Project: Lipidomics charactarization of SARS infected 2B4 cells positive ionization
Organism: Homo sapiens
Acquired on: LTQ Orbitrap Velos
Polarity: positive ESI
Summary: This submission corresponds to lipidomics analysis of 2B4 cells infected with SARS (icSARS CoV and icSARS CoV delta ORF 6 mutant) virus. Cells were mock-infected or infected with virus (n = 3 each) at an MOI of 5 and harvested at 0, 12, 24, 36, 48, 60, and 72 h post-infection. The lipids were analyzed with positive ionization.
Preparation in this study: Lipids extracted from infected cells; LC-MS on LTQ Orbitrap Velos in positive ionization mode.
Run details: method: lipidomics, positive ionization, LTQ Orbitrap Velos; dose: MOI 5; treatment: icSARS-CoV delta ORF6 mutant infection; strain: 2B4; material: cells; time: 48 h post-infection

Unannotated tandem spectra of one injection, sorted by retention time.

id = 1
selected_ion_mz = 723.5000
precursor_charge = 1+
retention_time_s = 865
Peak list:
707.2467;4
706.4874;100
705.7473;11
663.4889;42
662.5742;5

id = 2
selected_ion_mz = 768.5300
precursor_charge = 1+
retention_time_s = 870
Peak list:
752.2508;4
751.5154;100
750.6019;29
708.5173;14
707.5230;4
627.5567;9

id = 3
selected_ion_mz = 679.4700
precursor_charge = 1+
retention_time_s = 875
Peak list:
663.0841;4
662.4479;100
661.5428;23
619.4610;28
618.5156;4

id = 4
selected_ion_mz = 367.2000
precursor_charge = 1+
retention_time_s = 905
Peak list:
367.1976;100
339.2033;6
331.2214;56
315.1309;6
303.2272;5
297.1203;87
269.1255;8
261.1439;23
233.1492;3

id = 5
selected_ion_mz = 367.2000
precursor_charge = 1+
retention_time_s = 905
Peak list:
349.2013;8
348.2403;2
339.1916;6
331.1990;63
311.1294;4
297.0565;100

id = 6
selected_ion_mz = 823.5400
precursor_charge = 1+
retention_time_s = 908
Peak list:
807.5708;31
806.5606;61
805.5550;2
763.5375;100
681.3979;4
335.2190;8
323.1115;3
317.2184;3
299.1421;2
291.2065;17
279.0922;6
247.1472;4
235.0660;13
191.0617;2

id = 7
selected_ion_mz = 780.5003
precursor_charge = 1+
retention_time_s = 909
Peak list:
763.4959;100
762.5816;3
745.4636;4
720.4957;61
719.4897;5
637.3246;5
367.1218;2
335.1689;7
323.0735;3
317.1821;2
291.1536;13
279.0606;5
247.1180;3
235.0281;11
190.9960;2

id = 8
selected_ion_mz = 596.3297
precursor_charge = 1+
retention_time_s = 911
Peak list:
184.0262;100

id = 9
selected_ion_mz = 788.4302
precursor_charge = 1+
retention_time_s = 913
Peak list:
754.0960;4
753.4120;100
677.3970;36
659.4643;2
619.3303;4
603.5550;22
419.1912;8
393.1986;4
184.0142;23

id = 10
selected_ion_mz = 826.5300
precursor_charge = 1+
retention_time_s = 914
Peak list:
809.5421;75
808.5455;100
791.5110;3
766.5183;9
683.3690;4
682.4504;8
641.5866;6
627.5592;51
367.0786;3
336.2203;13
335.2262;11
324.2139;4
323.1302;5
318.2863;3
299.1354;4
293.1864;4
292.1806;20
291.1677;23
280.0963;6
279.1036;10
255.1568;4
248.1575;5
247.1546;6
237.0585;4
236.0493;13
235.0278;27
190.9524;4
175.0092;3

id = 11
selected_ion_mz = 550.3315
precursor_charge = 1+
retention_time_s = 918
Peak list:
541.5605;18
533.3777;100
532.4041;14
507.2704;70
506.2447;12
409.3718;5
265.1502;20

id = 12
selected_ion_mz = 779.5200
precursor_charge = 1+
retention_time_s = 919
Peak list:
763.5105;22
762.5264;75
761.8766;4
719.5013;100
637.3672;3
335.2133;6
291.1850;12
279.0790;3
247.1398;3
235.0740;9

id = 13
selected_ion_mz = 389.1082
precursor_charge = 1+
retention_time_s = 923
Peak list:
353.2007;100
352.2066;32
351.2023;80
346.0576;12
315.2283;13
308.8174;14
220.0499;10
217.9755;11
207.8765;11
200.8061;12
187.1081;10
185.0497;10
172.0460;9
158.0633;10
127.9986;9

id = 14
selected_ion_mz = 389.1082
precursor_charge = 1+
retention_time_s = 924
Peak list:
380.1750;9
372.1689;22
371.1928;100
370.2467;22
361.2191;15
357.1008;5
354.1561;7
353.1786;62
352.1626;21
351.1381;34
347.1125;6
345.2203;8
343.2116;16
342.2586;9
333.1133;51
332.1263;9
331.0992;5
329.1253;8
319.1001;10
317.2116;11
315.1159;24
314.1783;5
307.1593;7
305.1729;6
296.9263;36
287.2615;5
270.2989;4
221.1465;5

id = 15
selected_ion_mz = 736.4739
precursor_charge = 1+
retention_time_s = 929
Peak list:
720.1728;4
719.4750;100
676.4885;28
675.5046;3
593.3308;8
411.2051;2
367.1607;4
335.2281;14
323.1217;5
317.2269;4
299.1673;3
291.2126;28
289.2139;2
279.0972;9
273.1873;2
255.1440;3
247.1722;6
235.0798;18
191.0344;5
175.0552;2

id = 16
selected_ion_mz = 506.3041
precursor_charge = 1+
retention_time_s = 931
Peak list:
489.3257;100
488.2553;6
408.2684;2
325.0194;2
265.1369;7

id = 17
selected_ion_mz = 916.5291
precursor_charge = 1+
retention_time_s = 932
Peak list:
291.2294;22
247.2035;25
195.0402;6
165.0896;5
163.1107;3
151.0493;4
151.0143;100
149.0948;4
147.0791;7
133.0849;7
131.0690;2
121.0637;9
117.0900;2
107.0250;4

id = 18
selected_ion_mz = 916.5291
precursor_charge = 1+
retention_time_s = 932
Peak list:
916.5259;5
899.5668;100
898.5472;5
773.3755;9
547.2507;3
513.3990;3
503.2321;5
459.2150;5
425.4267;3
415.1517;7
387.3102;3
379.2510;3
371.0777;8
343.2599;5
335.2242;25
327.0755;17
317.2544;7
299.1538;6
291.2006;44
289.2802;6
283.0519;47
279.1253;5
273.2188;5
255.1057;5
247.1568;13
238.9969;9
235.1162;6
195.0530;5

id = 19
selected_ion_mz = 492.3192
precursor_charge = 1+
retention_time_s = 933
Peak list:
483.7238;7
476.1060;5
475.3022;100
474.2967;15
457.2951;3
456.3343;6
455.4218;4
446.3601;2
436.2028;8
422.3340;10
421.3300;14
419.3237;2
364.2939;2
363.3109;5

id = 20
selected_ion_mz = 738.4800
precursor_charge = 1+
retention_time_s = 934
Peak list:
721.4932;100
720.5084;16
703.4522;2
678.5087;4
595.3430;9
594.3503;5
378.2680;4
337.2562;6
336.2479;11
335.2459;9
324.1421;3
323.1360;3
299.2296;2
293.2227;10
292.2103;20
291.2222;19
281.1458;3
280.1245;5
279.0812;7
255.1324;3
248.1712;4
247.1822;5
237.0589;5
236.0791;10
235.0732;18
192.0505;3
191.0496;5
175.0627;3

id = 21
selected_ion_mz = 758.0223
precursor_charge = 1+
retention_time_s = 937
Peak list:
686.7746;7
619.2545;8
495.4454;9
340.0015;97
339.9443;8
334.8299;7
315.1743;6
184.0719;100
179.0502;8

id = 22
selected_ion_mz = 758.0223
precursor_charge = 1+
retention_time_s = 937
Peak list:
741.4468;4
740.7635;19
739.4854;6
728.3974;3
723.4615;2
721.2450;3
701.4036;3
698.5573;5
633.5395;3
617.5245;4
465.2688;2
339.9783;100
183.9998;49

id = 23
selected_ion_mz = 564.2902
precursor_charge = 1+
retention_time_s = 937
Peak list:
519.3411;5
458.4686;5
423.1917;14
415.3002;5
367.1672;11
350.1466;4
343.2574;5
330.4073;5
317.8733;5
260.7757;6
227.0818;5
221.9229;5
194.9489;4
176.1206;4
172.0422;5
133.0638;14
126.0622;4
119.0846;100
108.1231;5

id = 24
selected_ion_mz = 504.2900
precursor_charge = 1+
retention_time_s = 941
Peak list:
485.1104;78
474.2848;71
468.3846;99
467.9414;71
467.3921;100
418.4898;66
393.9439;70
366.6587;64
335.0789;71
326.1945;67
221.8241;64
220.2052;71
133.0847;87
130.9011;57
119.0845;92
99.0453;63

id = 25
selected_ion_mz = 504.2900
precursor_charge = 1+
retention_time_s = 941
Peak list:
487.3580;75
486.3504;100
485.3540;7
363.2644;75
362.2697;32
361.2740;21

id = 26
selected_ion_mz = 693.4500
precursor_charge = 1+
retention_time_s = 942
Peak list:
677.0732;5
676.4493;100
675.4261;4
633.4842;9
550.2826;8
549.3130;3
336.2200;8
335.1839;6
324.1297;2
323.1190;2
292.1603;12
291.1928;11
280.0832;3
279.0410;5
248.1411;2
247.1278;3
236.0419;5
235.0544;11
191.0438;3

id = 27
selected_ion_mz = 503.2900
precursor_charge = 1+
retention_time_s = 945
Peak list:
486.3622;100
485.3826;90
484.4090;3
362.2939;53
361.2979;16

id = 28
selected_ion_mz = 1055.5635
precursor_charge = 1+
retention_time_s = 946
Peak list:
554.2911;100
502.2931;72
484.3088;2
413.2836;46
361.2393;26

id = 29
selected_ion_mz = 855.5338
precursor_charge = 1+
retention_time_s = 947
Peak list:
838.5716;19
837.5810;13
792.5089;12
764.5250;57
748.5365;22
735.4901;13
721.4535;25
720.5095;22
707.4490;17
704.5063;100
676.4689;19
660.4685;18
616.4500;41
572.4417;35
559.3124;15
544.4022;11
528.4142;51
515.3754;19
484.3619;35
472.3011;14
471.3220;22
440.2903;24
428.2723;16
384.2231;18
354.2874;10
340.2010;22
310.1683;12
296.1534;24

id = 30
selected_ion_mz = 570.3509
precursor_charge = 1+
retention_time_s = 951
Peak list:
553.3943;5
552.3519;100
511.2556;11
184.0035;92

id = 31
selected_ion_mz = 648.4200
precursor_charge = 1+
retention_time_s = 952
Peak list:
632.1368;5
631.4616;100
630.5051;10
588.4806;18
587.4731;5
505.2782;8
335.2442;6
291.2188;9
279.1403;3
235.1042;7

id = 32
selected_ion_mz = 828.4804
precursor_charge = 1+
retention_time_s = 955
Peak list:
811.4025;100
685.3344;18
643.5782;5
629.5618;7
503.2462;3
459.1335;6
453.9807;7
415.0818;7
379.1950;4
371.0967;9
343.2375;5
335.2144;30
327.0567;19
323.1159;3
317.1780;8
299.1928;7
291.1664;61
289.2158;5
283.0198;53
279.0673;6
273.2346;5
255.1176;6
247.1391;15
238.9776;11
235.0639;8
194.9670;10
193.0244;3
175.0084;4

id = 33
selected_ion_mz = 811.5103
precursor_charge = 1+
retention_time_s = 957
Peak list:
794.5352;23
793.4944;15
751.5388;13
748.5223;17
720.5225;62
704.5274;24
691.4491;15
677.4442;26
676.4997;23
663.4128;16
660.4850;100
632.4517;16
616.4555;21
572.4272;48
559.3279;14
528.3862;44
516.3447;13
515.3854;25
484.3538;59
471.3085;27
440.3091;32
428.2727;20
427.3097;17
384.2371;20
354.2192;14
340.1936;31
310.1831;17
296.1631;41

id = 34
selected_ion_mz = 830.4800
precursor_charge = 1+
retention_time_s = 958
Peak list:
813.4644;100
812.4826;77
687.3207;17
686.3407;9
417.0880;6
373.1625;7
336.2087;13
335.2126;34
329.0634;16
328.0683;5
327.0548;10
317.1741;9
299.1977;10
292.1579;22
291.1698;67
285.0257;44
284.0594;14
283.0259;29
279.0933;7
273.1487;6
255.0825;7
248.1810;6
247.1407;18
240.9807;8
239.0053;7
235.0461;10
197.0066;7
194.9683;8

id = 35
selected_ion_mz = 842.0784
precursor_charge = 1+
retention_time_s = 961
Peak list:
825.0576;43
486.0422;4
468.0563;100
440.0361;2
339.9797;28

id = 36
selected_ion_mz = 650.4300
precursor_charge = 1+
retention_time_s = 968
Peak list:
633.4467;58
632.4196;100
507.2614;12
506.2798;30
505.2704;11
337.2540;5
336.2376;21
335.2430;14
324.1423;5
323.1117;6
318.2193;4
317.2149;3
293.1998;8
292.1964;33
291.1988;28
280.1028;9
279.0947;11
255.1081;3
248.1786;6
247.1690;5
237.0845;4
236.0769;15
235.0705;28
209.0709;5
192.0302;3
191.0416;8
165.0329;5
147.0199;4

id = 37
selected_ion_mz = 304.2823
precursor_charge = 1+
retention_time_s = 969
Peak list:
304.2796;100
286.2718;2
256.2616;14
221.1493;1
212.2356;5
122.0803;10
118.0854;1
91.0536;2

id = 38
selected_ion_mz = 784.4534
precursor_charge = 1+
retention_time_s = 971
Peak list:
767.4645;100
766.5463;4
641.2740;27
511.4332;3
459.1934;4
415.1048;7
379.2810;5
371.1027;11
335.2220;35
327.0742;21
323.2385;4
317.2422;9
299.1440;7
291.1841;64
289.2231;5
283.0331;59
279.1402;6
273.2012;6
255.1441;6
247.1639;15
239.0544;10
235.0636;8
211.0818;3
209.1150;4
195.0045;10
193.0664;4
191.1155;3
184.0702;5

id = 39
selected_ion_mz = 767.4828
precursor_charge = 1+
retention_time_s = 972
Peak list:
750.5032;28
704.4880;19
676.4973;52
660.4969;21
647.4332;13
633.4053;24
632.4750;18
619.3837;16
616.4724;100
588.4090;16
572.4432;22
559.4171;18
528.4119;56
515.3882;23
484.3560;42
472.2957;17
471.3130;38
440.3406;51
428.2839;14
427.2773;22
384.2498;25
354.2460;12
340.2176;33
310.1964;17
296.1883;44
283.1537;12
252.1517;15
239.1081;13

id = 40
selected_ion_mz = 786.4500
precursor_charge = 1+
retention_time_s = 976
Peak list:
770.2103;4
769.4406;100
768.5468;26
643.3163;24
642.3127;5
601.6083;5
417.2457;5
373.1331;8
336.2413;6
335.2262;29
329.1601;14
328.1314;4
327.0758;4
317.2997;8
299.2449;5
292.2068;11
291.1888;57
285.0619;43
284.1484;7
283.0732;14
279.2072;5
273.1947;5
255.2426;6
247.1773;12
241.0344;7
235.0924;7
197.0372;9
184.0404;34

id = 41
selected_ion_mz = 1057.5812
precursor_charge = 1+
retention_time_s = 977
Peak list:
530.2921;40
529.3105;6
528.3000;100
510.3664;2
389.2677;13
388.3085;3
387.2655;57

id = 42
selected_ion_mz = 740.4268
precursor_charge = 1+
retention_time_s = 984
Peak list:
723.3986;100
599.4943;5
597.2632;35
459.1957;3
423.2639;4
415.1276;6
379.2435;5
371.0719;9
335.2307;36
327.0836;19
317.2345;7
299.1376;6
291.1936;68
289.2108;5
283.0418;53
279.1251;6
273.2021;4
255.0963;5
247.1674;15
239.0247;11
235.0843;7
211.0676;3
209.0475;6
195.0075;11
191.0469;3
175.0622;4
165.0210;3
150.9470;12

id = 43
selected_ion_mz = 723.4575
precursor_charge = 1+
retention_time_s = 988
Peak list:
706.4495;57
660.4341;24
647.4500;14
632.4454;50
616.4507;21
603.3662;13
589.3532;22
588.4122;15
575.3533;16
572.4163;100
559.3669;20
544.3418;14
528.3900;25
515.3608;35
484.3687;53
471.2926;44
441.3110;17
440.3010;44
428.2589;25
427.2933;28
396.2913;18
384.2170;21
340.1932;43
310.1761;21
296.1488;55
283.1303;16
252.1065;19
239.1042;20

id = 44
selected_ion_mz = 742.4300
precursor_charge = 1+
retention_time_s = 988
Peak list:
725.4243;100
724.3928;19
599.2729;34
598.2723;6
417.1827;5
373.0974;8
337.2180;4
336.2004;7
335.1780;36
329.0775;17
317.2052;8
299.1920;6
292.1758;12
291.1737;63
285.0482;49
284.0707;7
283.0367;10
279.0904;7
273.1726;5
255.1075;6
247.1535;14
241.0199;8
235.0622;8
209.0542;6
196.9989;9
191.0432;4
175.0411;5
152.9426;15

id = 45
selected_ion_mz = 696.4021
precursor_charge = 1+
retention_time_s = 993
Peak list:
679.4078;100
678.6168;14
661.4357;5
553.2358;72
511.3390;5
385.2307;3
379.2571;4
371.0271;10
341.1880;4
335.2065;36
327.0808;21
317.2077;6
297.1774;4
291.1965;63
289.1531;4
283.0539;55
279.1141;6
273.2516;3
255.0891;6
253.0715;4
247.1687;13
239.0392;13
235.0819;9
209.1123;10
195.0037;11
191.0578;4
165.0357;7
150.9391;30

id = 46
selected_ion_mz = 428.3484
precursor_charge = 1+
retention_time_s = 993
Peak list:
386.2111;4
382.2162;100
381.2137;10
359.0270;14
342.2083;3
341.0133;6
329.2072;7
321.7941;4
282.1267;10
236.2620;4
208.9509;8
196.2272;3
174.9706;3
149.0433;7
133.0639;7
119.0830;3
109.1004;3
98.9833;31

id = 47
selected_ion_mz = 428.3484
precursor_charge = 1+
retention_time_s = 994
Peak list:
411.8404;2
411.2256;27
410.3028;32
401.3115;2
397.2352;10
393.3398;7
392.2868;4
383.3480;2
382.2196;100
381.1976;11
372.1838;6
371.1754;2
368.2777;2
359.2076;3
358.2906;2
355.1122;28
353.9753;6
340.9716;19
318.9817;15
309.2235;3
299.1507;18
298.1676;4
285.1523;5
279.0969;3
271.1796;5
243.1079;3

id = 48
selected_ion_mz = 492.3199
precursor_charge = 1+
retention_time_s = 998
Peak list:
484.4406;3
483.7679;19
475.9299;6
475.2852;100
474.3644;18
457.3867;2
456.4159;4
446.2852;3
436.2179;28
435.2078;6
432.3948;5
422.2928;8
421.3127;10
419.2236;4
377.3584;3

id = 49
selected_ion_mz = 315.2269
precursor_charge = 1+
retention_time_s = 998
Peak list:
298.2126;48
297.1915;97
287.2571;11
279.2033;10
273.2022;7
271.1654;13
269.1907;24
259.1097;28
257.2163;3
255.1984;11
253.1589;13
245.1268;57
241.1385;6
233.0874;8
227.0659;22
221.0983;9
209.9879;3
209.0886;100
195.1362;3
193.1630;10
191.2254;3
189.1170;3
187.0900;58
177.0454;24
165.0566;70
133.0511;59
121.0477;12
117.0282;39

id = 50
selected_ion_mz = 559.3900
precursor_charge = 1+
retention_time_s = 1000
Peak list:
543.0126;4
542.3405;100
541.3542;3
499.3459;15
418.2846;13
417.2430;4
416.2658;6

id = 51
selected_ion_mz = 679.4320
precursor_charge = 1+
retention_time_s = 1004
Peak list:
662.4410;74
661.4557;25
616.3950;25
603.3485;19
588.4186;39
572.4184;19
545.3355;17
544.3987;12
531.3218;21
528.3857;100
515.3287;42
500.3626;12
485.3564;12
484.3742;19
471.3601;38
441.3250;15
440.3038;58
427.3031;30
396.2577;23
384.2482;26
383.2539;13
340.2126;32
310.1776;13
296.1637;60
292.1400;11
283.1292;15
252.1114;17
239.0951;21
